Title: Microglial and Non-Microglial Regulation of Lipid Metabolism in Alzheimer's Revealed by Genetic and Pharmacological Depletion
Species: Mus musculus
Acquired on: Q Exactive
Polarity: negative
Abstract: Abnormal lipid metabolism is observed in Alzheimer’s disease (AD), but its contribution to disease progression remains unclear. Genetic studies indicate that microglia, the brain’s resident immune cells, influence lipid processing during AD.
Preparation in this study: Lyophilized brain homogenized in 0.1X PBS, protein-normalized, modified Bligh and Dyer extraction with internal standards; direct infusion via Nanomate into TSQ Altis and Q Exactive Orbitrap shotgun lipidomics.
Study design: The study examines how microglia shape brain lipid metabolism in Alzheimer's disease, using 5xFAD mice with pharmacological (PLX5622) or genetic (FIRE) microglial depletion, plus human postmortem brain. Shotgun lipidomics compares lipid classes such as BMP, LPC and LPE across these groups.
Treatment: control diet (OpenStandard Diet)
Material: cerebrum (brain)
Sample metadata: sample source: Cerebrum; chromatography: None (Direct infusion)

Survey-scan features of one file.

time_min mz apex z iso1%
3.23 974.830 5.1e4 - -
3.23 626.444 5.1e4 - -
3.23 874.929 5.0e4 - -
3.23 729.455 5.0e4 - -
3.23 740.940 5.0e4 - -
3.23 767.936 5.0e4 - -
3.23 784.485 5.0e4 2 117
3.23 941.803 4.9e4 1 88
3.23 762.998 4.9e4 - -
3.23 768.955 4.9e4 - -
3.23 968.942 4.8e4 - -
3.23 959.421 4.8e4 2 75
3.23 861.547 4.8e4 1 75
3.23 721.499 4.7e4 - -
3.23 650.941 4.7e4 - -
3.23 645.910 4.7e4 - -
3.23 608.284 4.7e4 - -
3.23 876.621 4.7e4 - -
3.23 672.879 4.6e4 - -
3.23 795.442 4.6e4 - -
3.23 750.935 4.6e4 - -
3.23 559.455 4.6e4 - -
3.23 856.568 4.4e4 - -
3.23 913.579 4.4e4 - -
3.23 818.839 4.3e4 - -
3.23 607.471 4.3e4 - -
3.23 855.499 4.2e4 - -
3.23 830.532 4.1e4 - -
3.23 834.947 4.0e4 - -
3.23 957.129 4.0e4 - -
3.23 739.379 4.0e4 - -
3.23 710.468 4.0e4 2 71
3.23 600.944 4.0e4 - -
3.23 623.466 3.9e4 - -
3.23 553.278 3.9e4 - -
3.23 961.885 3.9e4 - -
3.23 647.463 3.8e4 - -
3.23 758.496 3.8e4 - -
3.23 811.896 3.8e4 - -
3.23 759.433 3.7e4 - -
3.23 578.912 3.6e4 - -
3.23 564.342 3.6e4 - -
3.23 844.604 3.6e4 - -
3.23 722.971 3.5e4 - -
3.23 627.450 3.5e4 - -
3.23 719.398 3.5e4 - -
3.23 821.543 3.3e4 - -
3.23 643.289 3.1e4 - -
3.23 967.085 3.1e4 - -
3.23 584.355 3.1e4 - -
3.23 840.932 3.1e4 - -
3.23 806.931 3.1e4 - -
3.23 551.954 3.0e4 - -
3.23 906.925 2.9e4 - -
3.23 843.592 2.9e4 - -
3.23 850.521 2.9e4 - -
3.23 617.330 2.9e4 - -
3.23 579.277 2.8e4 - -
3.24 575.945 1.5e5 2 35
3.24 595.914 4.2e4 - -
3.24 922.919 3.7e4 - -
3.24 565.518 3.2e4 - -
3.24 684.943 3.0e4 - -
3.24 800.542 2.8e4 - -
3.24 695.907 2.6e4 - -
3.24 644.473 2.5e4 - -
3.24 660.446 9.1e4 - -
3.24 787.852 6.9e4 - -
3.24 759.978 5.4e4 - -
3.24 712.484 3.9e4 - -
3.24 828.897 3.3e4 - -
3.24 593.407 3.2e4 - -
3.24 861.892 3.1e4 - -
3.24 606.888 2.4e4 - -
3.25 994.881 2.9e4 - -
3.25 643.947 2.1e4 - -
3.28 643.445 8.6e4 - -
3.28 809.935 7.7e4 - -
3.28 667.942 6.9e4 - -
3.28 825.545 6.4e4 - -
3.28 708.935 6.1e4 - -
3.28 812.541 5.5e4 - -
3.28 826.431 5.5e4 - -
3.28 658.937 4.8e4 - -
3.28 656.941 4.7e4 - -
3.28 601.951 2.7e4 - -
3.28 810.437 2.7e4 - -
3.28 892.616 2.6e4 - -
3.28 808.568 2.6e4 - -
3.28 567.534 2.3e4 - -
3.28 994.940 2.2e4 - -
3.28 975.422 2.2e4 - -
3.29 748.986 1.0e5 - -
3.29 567.948 8.2e4 - -
3.29 792.438 3.4e4 - -
3.29 802.956 2.6e4 - -
3.33 735.978 9.2e4 - -
3.33 726.438 8.2e4 - -
3.33 812.540 6.7e4 - -
3.33 718.464 5.2e4 - -
